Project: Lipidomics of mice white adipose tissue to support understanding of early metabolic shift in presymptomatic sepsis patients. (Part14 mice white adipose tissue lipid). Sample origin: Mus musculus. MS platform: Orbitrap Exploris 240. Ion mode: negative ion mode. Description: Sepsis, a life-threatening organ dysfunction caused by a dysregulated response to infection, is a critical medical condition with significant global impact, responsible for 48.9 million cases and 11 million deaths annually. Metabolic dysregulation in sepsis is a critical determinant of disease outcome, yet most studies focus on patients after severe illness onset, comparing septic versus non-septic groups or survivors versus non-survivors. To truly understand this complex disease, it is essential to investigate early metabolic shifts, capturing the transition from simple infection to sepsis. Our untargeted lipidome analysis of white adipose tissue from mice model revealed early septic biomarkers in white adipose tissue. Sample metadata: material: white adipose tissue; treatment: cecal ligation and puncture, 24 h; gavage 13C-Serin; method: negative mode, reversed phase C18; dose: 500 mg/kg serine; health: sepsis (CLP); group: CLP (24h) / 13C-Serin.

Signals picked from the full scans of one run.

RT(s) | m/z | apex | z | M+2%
317 | 761.545 | 2.2e5 | 1 | -
317 | 852.440 | 1.6e5 | 1 | -
318 | 221.842 | 5.6e5 | - | -
318 | 297.047 | 2.3e5 | - | -
318 | 205.840 | 4.4e5 | - | -
318 | 229.921 | 3.3e5 | - | -
318 | 653.086 | 3.1e5 | 1 | 39
318 | 816.142 | 2.2e5 | 1 | -
318 | 209.834 | 1.9e5 | - | -
318 | 744.051 | 1.8e5 | 1 | -
318 | 600.201 | 1.7e5 | - | -
318 | 310.931 | 1.7e5 | - | -
318 | 308.908 | 1.7e5 | - | -
318 | 803.121 | 1.5e5 | 1 | -
318 | 849.111 | 1.5e5 | 1 | 68
318 | 223.840 | 1.3e5 | - | -
319 | 789.144 | 8.9e5 | 1 | 62
319 | 203.087 | 4.5e5 | - | -
319 | 700.492 | 3.7e5 | 1 | -
319 | 815.141 | 2.4e5 | - | -
319 | 903.115 | 1.5e5 | - | -
320 | 861.107 | 5.2e5 | 1 | 15
320 | 870.001 | 2.7e5 | 1 | 56
320 | 868.004 | 2.3e5 | 1 | -
320 | 732.518 | 2.1e5 | - | -
320 | 654.450 | 1.8e5 | - | -
320 | 833.034 | 1.5e5 | 1 | 91
320 | 203.074 | 1.5e5 | - | -
320 | 706.503 | 1.3e5 | - | -
321 | 782.533 | 9.2e5 | 1 | 13
321 | 745.550 | 3.8e5 | 1 | 14
321 | 632.493 | 1.5e5 | 1 | -
322 | 857.518 | 4.7e5 | 1 | -
322 | 841.523 | 3.8e5 | 1 | -
322 | 772.515 | 2.9e5 | 1 | -
322 | 771.518 | 2.3e5 | - | -
322 | 255.822 | 1.9e5 | - | -
322 | 604.435 | 1.4e5 | 1 | -
322 | 658.445 | 1.3e5 | - | -
323 | 907.534 | 8.8e5 | 1 | 19
323 | 642.450 | 8.7e5 | 1 | 9
323 | 916.533 | 1.4e5 | 1 | -
324 | 749.548 | 2.3e5 | 1 | -
325 | 898.559 | 9.1e5 | 1 | 19
325 | 806.496 | 1.9e5 | - | -
326 | 797.534 | 2.1e5 | - | -
326 | 807.501 | 3.3e5 | 1 | 16
326 | 714.507 | 2.8e5 | 1 | -
326 | 1007.148 | 1.8e5 | 1 | 91
326 | 929.131 | 1.3e5 | 1 | 94
327 | 803.105 | 3.9e5 | 1 | 63
327 | 768.518 | 1.8e5 | 1 | -
327 | 956.152 | 1.6e5 | 1 | 92
327 | 875.150 | 1.4e5 | 1 | 59
328 | 822.070 | 9.7e5 | 1 | 101
328 | 842.128 | 7.5e5 | 1 | 52
328 | 748.513 | 7.5e5 | 1 | -
328 | 835.098 | 6.5e5 | 1 | 21
328 | 352.853 | 2.5e5 | - | -
328 | 297.047 | 2.5e5 | 1 | -
328 | 643.375 | 2.0e5 | 1 | -
328 | 1038.079 | 1.4e5 | 1 | 92
328 | 814.040 | 1.4e5 | 1 | 50
328 | 1028.049 | 1.4e5 | 1 | 91
328 | 856.180 | 1.3e5 | 1 | 46
328 | 534.429 | 7.7e5 | 1 | 31
328 | 561.448 | 6.0e5 | 1 | -
328 | 498.452 | 5.6e5 | 1 | -
328 | 623.317 | 4.1e5 | 1 | 61
328 | 633.346 | 3.0e5 | 1 | 42
328 | 659.294 | 1.8e5 | 1 | 108
328 | 526.448 | 1.3e5 | 1 | -
329 | 796.571 | 1.9e5 | - | -
330 | 742.482 | 2.7e5 | 1 | -
333 | 257.819 | 2.0e5 | - | -
333 | 954.123 | 1.6e5 | 1 | 64
333 | 492.109 | 2.2e5 | - | -
333 | 671.099 | 1.3e5 | 1 | 40
334 | 806.135 | 5.6e5 | 1 | 58
334 | 878.032 | 3.3e5 | 1 | 88
334 | 860.108 | 2.3e5 | 1 | 47
334 | 1002.440 | 1.7e5 | 1 | -
334 | 710.476 | 1.7e5 | - | -
334 | 800.535 | 1.6e5 | 1 | -
334 | 957.439 | 1.5e5 | 1 | 37
334 | 510.453 | 1.5e5 | 1 | -
335 | 925.505 | 9.4e5 | 1 | 15
335 | 888.061 | 7.5e5 | 1 | 47
335 | 987.475 | 5.7e5 | 1 | 19
335 | 857.132 | 5.3e5 | 1 | 42
335 | 493.242 | 4.1e5 | - | -
335 | 993.492 | 2.4e5 | 1 | 24
335 | 504.135 | 2.2e5 | - | -
335 | 973.487 | 2.0e5 | 1 | -
335 | 953.122 | 1.9e5 | - | -
335 | 955.485 | 1.9e5 | 1 | -
335 | 956.435 | 1.4e5 | - | -
335 | 371.066 | 1.3e5 | 1 | -
335 | 203.074 | 1.3e5 | - | -
335 | 815.141 | 1.3e5 | 1 | 35
335 | 789.144 | 5.5e5 | 1 | 56
335 | 624.445 | 5.1e5 | 1 | 16
335 | 779.115 | 4.9e5 | 1 | 69
335 | 556.458 | 3.6e5 | 1 | -
335 | 1055.463 | 3.3e5 | 1 | -
335 | 381.337 | 2.6e5 | - | -
335 | 546.429 | 2.5e5 | 1 | 41
335 | 573.448 | 2.2e5 | 1 | -
335 | 635.317 | 1.7e5 | - | -
336 | 729.178 | 4.0e5 | 1 | 59
336 | 203.087 | 3.0e5 | - | -
336 | 859.112 | 2.3e5 | - | -
336 | 891.061 | 1.5e5 | - | -
336 | 820.549 | 1.5e5 | - | -
337 | 494.106 | 2.4e5 | 1 | -
337 | 808.549 | 2.2e5 | 1 | -
337 | 604.435 | 1.9e5 | 1 | -
337 | 758.533 | 1.8e5 | 1 | -
337 | 756.518 | 3.6e5 | 1 | -
337 | 714.508 | 3.2e5 | 1 | -
337 | 346.018 | 1.8e5 | - | -
338 | 502.137 | 3.1e5 | - | -
338 | 732.482 | 1.5e5 | 1 | -
338 | 745.550 | 1.3e5 | - | -
339 | 512.166 | 2.5e5 | - | -
339 | 838.394 | 1.4e5 | - | -
339 | 750.424 | 1.3e5 | 1 | -
339 | 760.453 | 7.7e5 | 1 | 14
339 | 822.423 | 4.9e5 | 1 | 14
339 | 952.381 | 1.4e5 | 1 | -
339 | 227.894 | 1.3e5 | - | -
340 | 239.949 | 3.7e5 | - | -
340 | 890.410 | 2.7e5 | 1 | -
340 | 1038.078 | 1.4e5 | - | -
341 | 221.025 | 6.3e5 | - | -
341 | 225.897 | 3.3e5 | - | -
341 | 229.874 | 2.8e5 | - | -
341 | 842.515 | 2.8e5 | 1 | 17
341 | 828.440 | 1.8e5 | 1 | -
341 | 904.486 | 1.4e5 | - | -
341 | 544.173 | 8.3e5 | 1 | 87
341 | 554.202 | 2.8e5 | 1 | 66
341 | 1007.149 | 2.0e5 | 1 | 87
341 | 957.154 | 1.8e5 | 1 | 40
341 | 956.155 | 1.7e5 | - | -
341 | 589.313 | 1.5e5 | 1 | -
341 | 588.180 | 1.4e5 | 1 | 74
342 | 548.167 | 2.6e5 | 1 | -
342 | 849.110 | 2.1e5 | 1 | 64
343 | 654.450 | 2.4e5 | 1 | -
344 | 491.359 | 2.2e5 | 1 | -
344 | 876.567 | 2.0e5 | - | -
344 | 951.520 | 8.3e5 | 1 | 18
344 | 1013.491 | 5.3e5 | 1 | 20
344 | 1081.478 | 2.6e5 | 1 | 22
344 | 1019.507 | 2.1e5 | 1 | 20
344 | 421.226 | 1.7e5 | 1 | -
344 | 982.450 | 1.7e5 | 1 | 61
344 | 1028.454 | 1.5e5 | 1 | -
344 | 941.491 | 1.3e5 | 1 | 39
345 | 833.518 | 5.8e5 | 1 | 15
345 | 999.503 | 1.7e5 | 1 | 22
345 | 1051.443 | 1.4e5 | - | -
346 | 789.144 | 5.2e5 | - | -
346 | 790.145 | 4.6e5 | 1 | 33
346 | 746.138 | 2.9e5 | - | -
346 | 786.529 | 2.5e5 | 1 | -
346 | 857.131 | 1.3e5 | 1 | 56
346 | 760.492 | 8.8e5 | 1 | 14
346 | 875.563 | 6.1e5 | - | -
346 | 858.069 | 1.6e5 | 1 | 64
346 | 848.039 | 1.4e5 | 1 | 96
347 | 863.163 | 5.2e5 | 1 | 63
347 | 817.157 | 3.4e5 | 1 | 56
347 | 892.531 | 2.7e5 | 1 | 14
347 | 810.508 | 2.5e5 | 1 | 20
347 | 829.114 | 1.6e5 | 1 | 72
348 | 727.108 | 1.3e5 | 1 | 55
349 | 494.245 | 1.4e5 | - | -
350 | 752.544 | 8.7e5 | 1 | 11
350 | 630.450 | 2.1e5 | 1 | -
350 | 909.550 | 2.6e5 | 1 | 16
351 | 730.480 | 3.8e5 | 1 | -
351 | 931.130 | 2.4e5 | 1 | 47
351 | 849.111 | 1.6e5 | 1 | 70
352 | 1038.077 | 3.2e5 | 1 | 91
352 | 1028.049 | 2.4e5 | 1 | 89
352 | 929.132 | 2.0e5 | 1 | -
352 | 1007.148 | 3.9e5 | 1 | 83
352 | 956.152 | 2.9e5 | 1 | 71
352 | 809.577 | 1.4e5 | - | -
354 | 769.148 | 2.8e5 | 1 | 42
354 | 646.286 | 2.0e5 | 1 | 54
354 | 748.453 | 1.5e5 | 1 | -
354 | 778.045 | 1.4e5 | 1 | 85
354 | 798.102 | 1.3e5 | 1 | 52
354 | 770.535 | 3.1e5 | 1 | 14
354 | 788.073 | 2.8e5 | 1 | 70
355 | 733.550 | 6.7e5 | 1 | 11
355 | 736.492 | 1.9e5 | 1 | -
